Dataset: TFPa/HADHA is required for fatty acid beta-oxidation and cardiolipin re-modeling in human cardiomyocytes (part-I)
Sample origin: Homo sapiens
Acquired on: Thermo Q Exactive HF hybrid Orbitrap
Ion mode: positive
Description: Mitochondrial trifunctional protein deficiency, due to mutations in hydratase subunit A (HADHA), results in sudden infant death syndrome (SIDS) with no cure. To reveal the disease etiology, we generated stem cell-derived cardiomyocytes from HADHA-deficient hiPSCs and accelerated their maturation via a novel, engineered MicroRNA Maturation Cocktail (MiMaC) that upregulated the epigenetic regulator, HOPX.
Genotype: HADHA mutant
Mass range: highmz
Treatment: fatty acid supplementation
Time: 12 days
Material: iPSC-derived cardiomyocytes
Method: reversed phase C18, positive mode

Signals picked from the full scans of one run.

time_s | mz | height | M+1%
670 | 1301.0685 | 5.5e4 | -
671 | 1564.4111 | 1.0e5 | 37
671 | 1536.3881 | 9.8e4 | 105
671 | 1518.3753 | 4.9e4 | 112
672 | 1354.2369 | 2.2e5 | 101
672 | 1588.4200 | 1.9e5 | 103
672 | 1349.2816 | 1.9e5 | 104
672 | 1614.4353 | 1.6e5 | 117
672 | 1562.4037 | 1.6e5 | 103
672 | 1830.6141 | 1.5e5 | 142
672 | 1856.6266 | 9.3e4 | -
672 | 1544.3933 | 5.2e4 | 105
672 | 1401.3125 | 1.9e5 | 107
672 | 1640.4505 | 9.2e4 | 111
672 | 1406.2674 | 1.9e5 | 103
673 | 1328.2209 | 5.2e5 | 103
673 | 1432.2829 | 4.3e5 | 105
673 | 1323.2659 | 3.9e5 | 105
673 | 1429.3352 | 2.4e5 | 45
673 | 1306.2391 | 8.5e4 | 106
673 | 1358.2697 | 8.2e4 | 94
673 | 1980.8387 | 7.3e4 | 160
673 | 1427.3280 | 4.4e5 | -
673 | 1428.3316 | 4.6e5 | -
673 | 1710.5410 | 5.6e4 | -
674 | 1703.5483 | 2.0e5 | 57
674 | 1494.3769 | 1.1e5 | 111
674 | 1468.3611 | 5.0e4 | 120
674 | 1697.5916 | 4.6e4 | 112
674 | 1666.4643 | 4.4e4 | 146
674 | 1546.4089 | 1.8e5 | 115
674 | 1520.3937 | 1.4e5 | 122
674 | 1676.5386 | 5.6e4 | 121
675 | 1729.5640 | 4.3e5 | 60
675 | 1572.4249 | 1.7e5 | 114
675 | 1723.6072 | 8.6e4 | 130
675 | 1874.6337 | 5.2e5 | 130
675 | 1902.6565 | 4.7e5 | -
675 | 1775.6378 | 2.3e5 | 128
675 | 1870.6830 | 2.0e5 | 62
675 | 1749.6230 | 1.5e5 | 118
675 | 1897.7013 | 1.3e5 | 50
675 | 1646.4462 | 1.1e5 | 146
675 | 1732.5798 | 5.1e4 | -
675 | 1895.6970 | 1.5e5 | -
675 | 1778.6445 | 7.0e4 | -
676 | 1660.5344 | 6.9e5 | 115
676 | 1712.5651 | 6.3e5 | 117
676 | 1900.6496 | 5.0e5 | 132
676 | 1832.6228 | 4.6e5 | 117
676 | 1681.5955 | 3.1e5 | 115
676 | 1926.6656 | 2.7e5 | 142
676 | 1634.5192 | 2.6e5 | 109
676 | 1655.5797 | 2.4e5 | 121
676 | 1903.6598 | 2.1e5 | 38
676 | 1707.6115 | 1.9e5 | 121
676 | 1896.6982 | 1.9e5 | -
676 | 1801.6541 | 1.9e5 | 127
676 | 1777.6454 | 1.8e5 | -
676 | 1857.6298 | 1.1e5 | 161
676 | 1952.6823 | 1.0e5 | 130
676 | 1629.5645 | 8.9e4 | 107
676 | 1921.7113 | 8.1e4 | 127
676 | 1711.5496 | 7.6e4 | -
676 | 1827.6693 | 7.3e4 | 125
677 | 1736.5638 | 1.3e5 | 128
677 | 1762.5830 | 1.1e5 | 122
677 | 1742.5791 | 8.5e4 | 110
677 | 1258.0562 | 5.2e4 | 108
677 | 1232.0410 | 5.2e4 | 85
677 | 1862.6429 | 4.9e4 | -
677 | 1741.5919 | 4.9e4 | -
678 | 1863.6416 | 4.6e4 | -
678 | 1884.6546 | 7.6e4 | -
678 | 1882.6437 | 5.1e4 | -
678 | 1788.6017 | 4.8e4 | -
679 | 1883.6455 | 6.7e4 | -
679 | 1789.6032 | 5.3e4 | -
679 | 1885.6606 | 5.7e4 | -
683 | 1790.6164 | 5.3e4 | 106
684 | 1911.6781 | 4.4e4 | -
685 | 1902.6638 | 6.2e4 | -
685 | 1928.6844 | 5.0e4 | 123
686 | 1903.6698 | 8.1e4 | -
686 | 1886.6697 | 5.4e4 | -
686 | 1876.6456 | 5.8e4 | 144
687 | 1851.6352 | 5.8e4 | -
687 | 1808.6242 | 3.3e5 | 112
687 | 1834.6407 | 3.1e5 | 121
687 | 1860.6594 | 1.7e5 | 123
687 | 1302.0814 | 1.4e5 | -
687 | 1328.0975 | 8.4e4 | 90
687 | 1720.4643 | 6.8e4 | -
687 | 1887.6775 | 6.2e4 | -
687 | 1721.4654 | 1.2e5 | 132
687 | 1304.0885 | 5.4e4 | -
688 | 1847.6940 | 6.1e5 | -
688 | 1855.6596 | 5.8e5 | -
688 | 1830.6539 | 3.6e5 | 41
688 | 1745.6419 | 1.5e5 | 36
688 | 1799.6871 | 1.5e5 | -
688 | 1303.0850 | 1.3e5 | -
688 | 1876.7132 | 7.4e4 | -
688 | 1842.6100 | 7.2e4 | 112
688 | 1851.7008 | 5.9e4 | -
688 | 1818.5984 | 5.8e4 | -
688 | 1791.5817 | 5.8e4 | -
688 | 1869.6222 | 5.7e4 | -
688 | 1912.6057 | 5.5e4 | 56
688 | 1883.6907 | 4.5e4 | -
689 | 1878.6640 | 7.0e5 | 124
689 | 1748.5871 | 4.1e5 | 130
689 | 1873.7094 | 2.8e5 | 123
689 | 1904.6787 | 2.4e5 | 123
689 | 1856.6678 | 2.2e5 | 36
689 | 1743.6328 | 1.9e5 | 132
689 | 1899.7272 | 9.6e4 | 132
689 | 1930.6960 | 9.0e4 | -
689 | 1816.6184 | 7.7e4 | 123
689 | 1276.0654 | 6.1e4 | 111
689 | 1911.6096 | 6.0e4 | -
689 | 1844.6152 | 5.8e4 | 45
689 | 1858.5801 | 5.6e4 | 138
689 | 1888.6831 | 5.0e4 | 49
689 | 1790.5809 | 4.9e4 | -
689 | 1943.5495 | 4.9e4 | 108
689 | 1970.5751 | 4.8e4 | -
689 | 1832.6972 | 4.8e4 | -
689 | 1868.6185 | 4.7e4 | -
689 | 1884.5747 | 4.6e4 | 182
689 | 1573.2671 | 4.6e4 | -
689 | 1917.5399 | 4.3e4 | 104
690 | 1752.6284 | 7.1e4 | 50
690 | 1618.4671 | 4.1e5 | 112
690 | 1592.4514 | 2.6e5 | 107
690 | 1756.5938 | 2.2e5 | 122
690 | 1782.6082 | 2.1e5 | 130
690 | 1645.4849 | 1.7e5 | 69
690 | 1730.5774 | 1.3e5 | 111
690 | 1931.7016 | 9.8e4 | 60
693 | 1574.4413 | 2.2e5 | 121
693 | 1548.4224 | 1.7e5 | 117
693 | 1644.4814 | 1.4e5 | -
693 | 1670.4966 | 9.1e4 | 110
693 | 1600.4571 | 7.9e4 | 111
693 | 1697.5134 | 7.6e4 | 62
693 | 1574.2708 | 4.3e4 | -
693 | 1506.3045 | 6.2e4 | -
693 | 1455.2898 | 5.5e4 | -
694 | 1497.2801 | 1.6e5 | -
694 | 1499.2905 | 8.4e4 | -
694 | 1504.2993 | 7.7e4 | -
694 | 1521.2908 | 6.2e4 | 119
694 | 1462.3317 | 4.7e4 | -
694 | 1463.3370 | 6.8e4 | -
694 | 1500.2963 | 7.8e4 | -
694 | 1603.4793 | 5.8e4 | -
695 | 1454.2912 | 2.0e5 | -
695 | 1442.3354 | 1.5e5 | -
696 | 1430.3728 | 1.2e5 | -
696 | 1431.5744 | 6.5e5 | 130
696 | 1432.1938 | 5.2e5 | 81
696 | 1432.0922 | 3.8e5 | -
696 | 1457.3686 | 2.7e5 | 101
696 | 1436.1026 | 2.3e5 | 81
696 | 1419.3490 | 1.8e5 | -
697 | 1433.6342 | 1.8e5 | -
697 | 1546.4887 | 4.1e5 | 59
697 | 1879.7119 | 1.3e5 | -
697 | 1418.3478 | 5.8e5 | -
697 | 1571.5015 | 4.3e5 | 92
697 | 1788.1477 | 1.3e5 | -
698 | 1432.5321 | 3.7e5 | -
698 | 1459.3851 | 1.6e5 | -
698 | 1499.8799 | 1.4e5 | -
698 | 1367.4280 | 1.3e5 | -
698 | 1574.5138 | 1.2e5 | -
698 | 1442.3249 | 8.5e4 | -
698 | 1797.4786 | 1.9e5 | -
698 | 1795.4891 | 1.8e5 | -
698 | 1877.7043 | 1.7e5 | 156
698 | 1794.4893 | 8.9e4 | -
698 | 1556.2548 | 5.2e4 | -
698 | 1453.2940 | 2.9e5 | -
698 | 1602.4669 | 1.8e5 | 110
698 | 1691.5813 | 1.3e5 | -
698 | 1580.4631 | 9.2e4 | -
699 | 1545.4807 | 4.3e5 | -
699 | 1796.4828 | 2.4e5 | -
699 | 1504.3008 | 1.0e5 | -
699 | 1405.3414 | 4.3e5 | 100
699 | 1494.2695 | 3.9e5 | 98
699 | 1798.4814 | 2.1e5 | 64
699 | 1717.5962 | 1.5e5 | 97
699 | 1417.5823 | 1.3e5 | -
699 | 1416.6033 | 1.3e5 | -
699 | 1506.3070 | 1.1e5 | -
699 | 1446.3559 | 1.0e5 | 120
699 | 1711.6336 | 8.8e4 | -
699 | 1462.3306 | 6.9e4 | -
699 | 1550.4395 | 6.0e5 | 109
699 | 1452.2901 | 2.6e5 | -
699 | 1483.3937 | 1.0e5 | -
699 | 1455.2898 | 7.8e4 | -
699 | 1489.2243 | 7.2e4 | -
699 | 1692.5906 | 8.0e4 | -
699 | 1521.2901 | 7.4e4 | -
699 | 1485.3979 | 5.7e4 | -
699 | 1716.5913 | 1.5e5 | -
699 | 1437.5298 | 1.2e5 | -
699 | 1742.6109 | 7.1e4 | 108
699 | 1719.6086 | 5.0e4 | -
699 | 1515.2398 | 5.0e4 | -
699 | 1877.7021 | 4.4e4 | -
700 | 1522.3015 | 7.5e4 | 62
700 | 1628.4793 | 6.1e4 | 73
700 | 1604.4738 | 1.1e5 | -
700 | 1484.3905 | 1.0e5 | -
700 | 1231.0568 | 6.2e4 | 64
700 | 1463.3359 | 5.4e4 | -
700 | 1205.0396 | 4.8e4 | -
700 | 1490.3536 | 5.9e4 | 51
700 | 1410.3013 | 1.9e5 | 118
701 | 1488.3429 | 8.8e4 | 115
704 | 1447.3846 | 4.3e4 | -
704 | 1450.3318 | 1.6e5 | 114
704 | 1445.3764 | 6.7e4 | 110
705 | 1452.3448 | 9.2e4 | -
705 | 1672.5174 | 8.7e4 | 116
705 | 1699.5356 | 5.4e4 | -
706 | 1865.6946 | 7.0e4 | -
706 | 1890.7070 | 5.9e4 | 129
706 | 1453.3507 | 4.4e4 | 41
707 | 1908.7165 | 1.7e5 | 139
707 | 1934.7317 | 1.2e5 | -
707 | 1936.7393 | 1.1e5 | 47
707 | 1646.5018 | 8.0e4 | 117
707 | 1911.7262 | 7.9e4 | 40
707 | 1674.5267 | 7.9e4 | 60
707 | 1903.7625 | 6.5e4 | 140
707 | 1960.7472 | 5.3e4 | -
707 | 1864.6908 | 5.1e4 | -
707 | 1357.1352 | 4.7e4 | -
707 | 1839.6794 | 4.5e4 | -
707 | 1866.6980 | 4.5e4 | -
707 | 1929.7798 | 4.5e4 | 125
708 | 1869.5097 | 7.4e4 | 142
708 | 1877.7473 | 7.1e4 | 139
708 | 1356.1321 | 5.0e4 | -
708 | 1882.7010 | 2.1e5 | 140
708 | 1856.6853 | 1.9e5 | 129
708 | 1910.7231 | 1.6e5 | -
708 | 1935.7356 | 1.6e5 | -
708 | 1830.6703 | 1.2e5 | 113
708 | 1537.2225 | 9.9e4 | 109
708 | 1961.7513 | 7.8e4 | 66
708 | 1620.4857 | 7.3e4 | 115
708 | 1851.7327 | 6.2e4 | 142
708 | 1511.2075 | 6.2e4 | 113
708 | 1826.7233 | 5.8e4 | 56
708 | 1331.1197 | 5.4e4 | -
708 | 1805.6590 | 5.2e4 | -
708 | 1649.5193 | 4.9e4 | 47
708 | 1304.1000 | 4.8e4 | 97
708 | 1330.1164 | 5.3e4 | -
708 | 1804.6544 | 4.5e4 | -
709 | 1243.0393 | 4.4e4 | 81
709 | 1491.2388 | 1.5e5 | 103
709 | 1518.2579 | 8.7e4 | 58
709 | 1465.2208 | 6.2e4 | 105
709 | 1496.1917 | 5.6e4 | -
710 | 1517.2545 | 8.4e4 | -
710 | 1497.1973 | 6.1e4 | -
712 | 1212.9926 | 2.3e5 | 88
712 | 1217.9469 | 1.8e5 | 93
712 | 1487.2082 | 1.5e5 | 108
712 | 1514.2268 | 1.3e5 | -
712 | 1461.1926 | 8.8e4 | 105
712 | 1492.1573 | 6.4e4 | 109
712 | 1518.1722 | 4.9e4 | 126
713 | 1513.2240 | 1.2e5 | -
713 | 1515.2303 | 7.8e4 | 41
714 | 1239.0077 | 1.3e5 | 90
714 | 1747.6523 | 6.8e4 | -
714 | 1243.9618 | 6.5e4 | 93
714 | 1772.6640 | 4.4e4 | 128
714 | 1746.6478 | 5.6e4 | -
714 | 1449.1928 | 4.3e4 | -
714 | 1632.5217 | 7.5e4 | 122
714 | 1748.6553 | 4.5e4 | -
714 | 1262.0903 | 4.3e4 | 88
715 | 1634.5285 | 5.2e4 | 48
715 | 1492.3800 | 5.0e5 | 111
715 | 1606.5057 | 1.6e5 | 110
715 | 1565.2540 | 1.2e5 | 114
715 | 1464.3469 | 1.1e5 | 114
715 | 1518.3953 | 6.1e4 | 110
715 | 1545.1924 | 5.6e4 | -
715 | 1487.4254 | 3.0e5 | 113
715 | 1459.3946 | 5.8e4 | 129
716 | 1288.0245 | 4.9e5 | 92
716 | 1461.4076 | 1.6e5 | 89
716 | 1539.2387 | 1.5e5 | -
716 | 1347.2460 | 5.2e4 | 95
716 | 1479.2839 | 5.1e4 | 112
716 | 1466.3629 | 2.6e5 | 96
716 | 1353.1428 | 6.7e4 | 92
716 | 1286.0047 | 4.5e4 | 115
717 | 1441.3519 | 6.4e4 | -
717 | 1544.1859 | 5.3e4 | -
717 | 1440.3470 | 6.3e4 | -
717 | 1540.2423 | 1.7e5 | -
718 | 1535.2934 | 4.7e4 | -
718 | 1209.0742 | 4.6e4 | 82
719 | 1494.1736 | 3.1e5 | 110
719 | 1515.2377 | 5.8e5 | 115
719 | 1463.2070 | 5.0e5 | 106
719 | 1520.1878 | 1.9e5 | 111
719 | 1468.1601 | 1.7e5 | 101
719 | 1241.0230 | 5.3e5 | 92
719 | 1245.9736 | 1.9e5 | 90
719 | 1311.1017 | 1.3e5 | 94
719 | 1559.3010 | 1.2e5 | 117
719 | 1585.3168 | 7.5e4 | 109
719 | 1533.2850 | 7.1e4 | 108
719 | 1573.3181 | 5.9e4 | 108
719 | 1325.1179 | 4.9e4 | 82
719 | 1913.7522 | 4.4e4 | 60
720 | 1541.2504 | 1.5e5 | 117
720 | 1567.2706 | 1.2e5 | 119
720 | 1546.1993 | 5.0e4 | 112
722 | 1279.0402 | 6.9e4 | 110
723 | 1224.9291 | 5.0e4 | 105
723 | 1264.0274 | 3.4e5 | 116
723 | 1308.0632 | 2.5e5 | 120
723 | 1323.0864 | 1.6e5 | 77
723 | 1301.9814 | 9.7e4 | 83
723 | 1415.3057 | 6.7e4 | 106
723 | 1343.9626 | 5.3e4 | 110
723 | 1322.0783 | 5.3e4 | -
723 | 1201.0836 | 5.1e4 | -
723 | 1211.0880 | 4.8e4 | 76
723 | 1203.0837 | 4.7e4 | 87
723 | 1549.2236 | 4.3e4 | -
724 | 1517.2514 | 4.5e5 | 112
724 | 1491.2361 | 3.2e5 | 113
724 | 1337.1164 | 1.7e5 | 101
724 | 1544.2693 | 1.3e5 | 55
724 | 1522.2015 | 1.3e5 | 113
724 | 1496.1896 | 8.8e4 | 108
724 | 1587.3308 | 5.5e4 | 112
725 | 1569.2847 | 6.6e4 | 119
725 | 1223.0904 | 4.3e4 | -
725 | 1296.0738 | 1.0e5 | -
725 | 1295.0705 | 1.1e5 | -
725 | 1297.0751 | 5.2e4 | 43
725 | 1522.4265 | 5.1e4 | 106
728 | 1261.1752 | 1.5e5 | 100
729 | 1251.1208 | 5.6e4 | 75
729 | 1225.1069 | 7.4e4 | 83
729 | 1271.1545 | 8.6e4 | -
729 | 1284.1165 | 6.3e4 | 100
729 | 1291.2107 | 6.3e4 | 59
729 | 1347.2834 | 5.0e4 | 92
729 | 1268.1397 | 4.3e5 | 104
729 | 1246.1625 | 1.6e5 | 83
729 | 1384.0593 | 4.6e4 | 100
729 | 1290.2001 | 4.4e4 | -
729 | 1333.2677 | 5.6e4 | 114
729 | 1326.1021 | 1.7e5 | 102
729 | 1444.0201 | 5.7e4 | 74
729 | 1349.1202 | 7.8e4 | 96
730 | 1201.1046 | 5.2e4 | 84
730 | 1245.1563 | 4.5e4 | -
731 | 1227.1202 | 5.2e4 | 71
732 | 1253.1361 | 4.8e4 | 83
732 | 1334.1876 | 4.9e4 | 96
732 | 1329.2375 | 5.4e5 | 105
732 | 1345.2291 | 2.0e5 | 108
733 | 1401.3270 | 1.6e5 | 113
733 | 1389.1783 | 9.2e4 | -
733 | 1276.0939 | 6.8e4 | -
733 | 1339.0130 | 5.4e4 | 103
733 | 1504.2671 | 5.3e4 | 90
733 | 1483.2752 | 4.4e4 | 105
733 | 1394.1641 | 6.1e5 | 111
733 | 1314.2242 | 4.2e5 | 119
733 | 1452.1204 | 1.5e5 | 99
733 | 1352.1766 | 1.5e5 | 102
733 | 1332.4018 | 1.4e5 | -
733 | 1415.3421 | 1.3e5 | 126
733 | 1421.1788 | 1.1e5 | 103
733 | 1510.0776 | 1.1e5 | 116
733 | 1358.2622 | 1.1e5 | 129
733 | 1387.3151 | 7.8e4 | 106
733 | 1570.0362 | 7.7e4 | 83
733 | 1373.2895 | 6.7e4 | 109
733 | 1204.1228 | 6.6e4 | -
733 | 1261.1743 | 6.3e4 | 109
733 | 1537.9177 | 6.0e4 | 101
